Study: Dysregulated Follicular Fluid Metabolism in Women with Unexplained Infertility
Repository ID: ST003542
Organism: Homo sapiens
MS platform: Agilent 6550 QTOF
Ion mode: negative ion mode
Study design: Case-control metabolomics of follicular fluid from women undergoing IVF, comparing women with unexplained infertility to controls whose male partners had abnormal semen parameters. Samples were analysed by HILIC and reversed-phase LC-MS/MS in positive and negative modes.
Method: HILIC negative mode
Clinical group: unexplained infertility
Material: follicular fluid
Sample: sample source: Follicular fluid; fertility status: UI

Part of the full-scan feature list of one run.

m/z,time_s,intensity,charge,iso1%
253.8264,400,8.3e2,-,-
373.9029,400,5.1e2,-,-
262.9930,400,4.8e2,-,-
177.0172,400,3.7e2,-,-
220.8403,403,9.0e2,-,-
167.8365,403,3.7e2,-,-
254.9865,403,3.5e2,-,-
255.2327,405,7.4e2,-,-
265.8467,405,6.1e2,-,-
280.9862,405,5.4e2,-,-
170.9903,405,5.4e2,-,-
317.9528,405,3.8e2,-,-
176.0450,405,2.7e2,-,-
263.8485,408,6.0e2,-,-
224.9945,408,4.3e2,-,-
198.9539,408,3.8e2,-,-
116.9955,410,6.4e2,-,-
296.9972,410,4.2e2,-,-
153.8681,410,3.9e2,-,-
159.8577,411,5.7e2,-,-
242.1747,411,4.5e2,-,-
162.9979,412,4.6e2,-,-
137.0234,412,4.3e2,-,-
262.9921,413,4.1e2,-,-
175.8294,413,3.6e2,-,-
261.8128,416,7.9e2,-,-
178.9772,416,6.6e2,-,-
243.8812,416,4.7e2,-,-
233.0820,416,3.2e2,-,-
322.9965,416,3.1e2,-,-
336.9819,416,3.1e2,-,-
338.9934,416,3.0e2,-,-
204.9896,417,7.2e2,-,-
277.8574,417,4.8e2,-,-
113.0236,417,4.4e2,-,-
146.0251,417,3.4e2,-,-
116.9279,417,3.3e2,-,-
197.0828,419,4.9e2,-,-
255.2291,419,4.7e2,-,-
346.9961,419,3.3e2,-,-
373.9000,419,2.7e2,-,-
241.8847,420,7.0e2,-,-
279.8562,420,6.5e2,-,-
268.9866,420,3.7e2,-,-
286.9806,420,2.8e2,-,-
202.8020,421,4.2e2,-,-
180.9902,422,5.9e2,-,-
300.9916,422,4.7e2,-,-
154.9929,422,4.3e2,-,-
318.9813,422,4.2e2,-,-
247.0005,423,5.5e2,-,-
220.9876,423,4.2e2,-,-
277.8613,423,4.0e2,-,-
291.0082,423,3.6e2,-,-
222.1212,423,3.1e2,-,-
258.8181,424,8.9e2,-,-
170.9874,424,6.8e2,-,-
276.9919,424,4.4e2,-,-
169.8334,424,4.4e2,-,-
111.0084,424,4.3e2,-,-
182.9879,424,4.0e2,-,-
167.8357,425,4.7e2,-,-
115.0388,427,1.3e3,-,-
163.8394,427,1.1e3,-,-
309.1699,427,8.4e2,-,-
159.8567,427,6.1e2,-,-
155.0715,427,5.6e2,-,-
256.9865,427,4.4e2,-,-
371.9062,427,3.9e2,-,-
179.8399,428,1.1e3,-,-
162.0191,428,7.8e2,-,-
116.9943,428,7.6e2,-,-
224.9951,428,4.1e2,-,-
278.9877,428,3.5e2,-,-
188.9993,428,3.5e2,-,-
335.9283,428,3.1e2,-,-
297.9460,430,6.3e2,-,-
116.9282,430,3.5e2,-,-
282.9818,430,3.5e2,-,-
256.8232,433,6.9e2,-,-
207.1023,433,5.2e2,-,-
176.0431,433,5.2e2,-,-
178.9779,433,4.7e2,-,-
123.0081,433,4.6e2,-,-
127.0029,434,5.2e2,-,-
216.9901,434,5.0e2,-,-
111.0811,434,3.8e2,-,-
296.9952,435,4.2e2,-,-
166.8323,436,1.2e3,-,-
266.9863,436,4.7e2,-,-
249.1132,436,3.0e2,-,-
204.9883,437,7.7e2,-,-
159.8609,437,5.0e2,-,-
324.9900,437,4.0e2,-,-
158.9785,439,1.1e3,-,-
317.0989,439,6.8e2,-,-
293.1195,439,4.8e2,-,-
196.9843,439,3.8e2,-,-
168.9899,440,5.8e2,-,-
220.9839,440,5.3e2,-,-
181.8371,442,7.1e2,-,-
253.1440,442,6.9e2,-,-
155.8721,442,5.4e2,-,-
254.9870,442,5.3e2,-,-
264.9905,442,5.3e2,-,-
172.9910,442,5.1e2,-,-
193.0513,442,3.9e2,-,-
255.2327,443,7.3e2,-,-
159.8581,443,5.9e2,-,-
176.9969,443,5.7e2,-,-
237.0902,443,3.4e2,-,-
209.1539,445,7.8e2,-,-
128.0351,445,7.8e2,-,-
265.8487,445,6.9e2,-,-
293.1170,445,6.4e2,-,-
350.9914,445,3.9e2,-,-
256.8205,446,7.1e2,-,-
175.8290,447,5.0e2,-,-
220.8114,447,4.6e2,-,-
146.9872,447,4.3e2,-,-
220.8436,448,1.0e3,-,-
218.9871,448,6.4e2,-,-
204.9904,448,6.4e2,-,-
280.9842,451,4.7e2,-,-
253.8257,452,6.5e2,-,-
128.9973,452,4.4e2,-,-
111.0085,452,3.8e2,-,-
123.0071,452,3.5e2,-,-
206.9867,452,3.1e2,-,-
294.1790,454,4.2e2,-,-
230.9847,455,4.8e2,-,-
291.0117,456,3.6e2,-,-
159.8611,457,6.1e2,-,-
130.0587,457,5.7e2,-,-
171.0197,457,5.1e2,-,-
308.9973,457,5.1e2,-,-
167.0204,457,4.8e2,-,-
256.9871,457,3.1e2,-,-
161.0054,457,3.0e2,-,-
228.9912,458,7.4e2,-,-
311.9617,459,5.8e2,-,-
155.8682,459,5.6e2,-,-
276.9914,459,4.8e2,-,-
182.9881,459,4.5e2,-,-
177.0177,459,3.7e2,-,-
224.9960,459,3.3e2,-,-
128.0351,460,4.3e2,-,-
318.9824,462,5.1e2,-,-
222.1211,462,4.2e2,-,-
204.9909,463,7.3e2,-,-
261.0882,463,6.6e2,-,-
123.0099,463,4.0e2,-,-
313.9598,463,4.0e2,-,-
206.9887,463,3.8e2,-,-
128.0113,463,3.6e2,-,-
258.9206,463,2.5e2,-,-
186.8730,465,7.3e2,-,-
162.9996,465,6.8e2,-,-
113.0247,465,5.7e2,-,-
292.9857,465,3.8e2,-,-
655.2785,465,3.3e2,-,-
242.9865,466,7.5e2,-,-
282.9809,466,4.0e2,-,-
280.9847,466,3.7e2,-,-
169.0860,467,1.1e3,-,-
166.9946,467,6.6e2,-,-
125.8733,467,6.4e2,-,-
121.0294,467,5.3e2,-,-
309.1720,467,4.5e2,-,-
116.9284,467,4.4e2,-,-
274.9959,467,4.0e2,-,-
127.8699,467,3.7e2,-,-
208.9845,468,5.9e2,-,-
304.9854,468,4.3e2,-,-
124.8902,468,4.1e2,-,-
294.1794,468,3.8e2,-,-
217.8486,469,9.3e2,-,-
154.9929,469,5.5e2,-,-
253.1448,469,4.1e2,-,-
169.0152,469,3.7e2,-,-
138.8606,469,3.4e2,-,-
257.8808,470,5.6e2,-,-
232.9859,470,4.5e2,-,-
447.0511,470,4.5e2,-,-
220.9827,470,4.1e2,-,-
261.8114,471,5.9e2,-,-
111.0080,472,4.7e2,-,-
247.0412,472,4.7e2,-,-
137.0248,472,3.6e2,-,-
125.0965,476,7.5e2,-,-
276.9908,476,5.9e2,-,-
118.9926,476,3.9e2,-,-
130.9666,477,8.8e2,-,-
162.0169,480,7.3e2,-,-
207.1034,480,4.9e2,-,-
314.9919,480,3.6e2,-,-
356.9982,480,3.2e2,-,-
220.8466,481,6.7e2,-,-
167.0201,481,5.5e2,-,-
338.9908,481,5.0e2,-,-
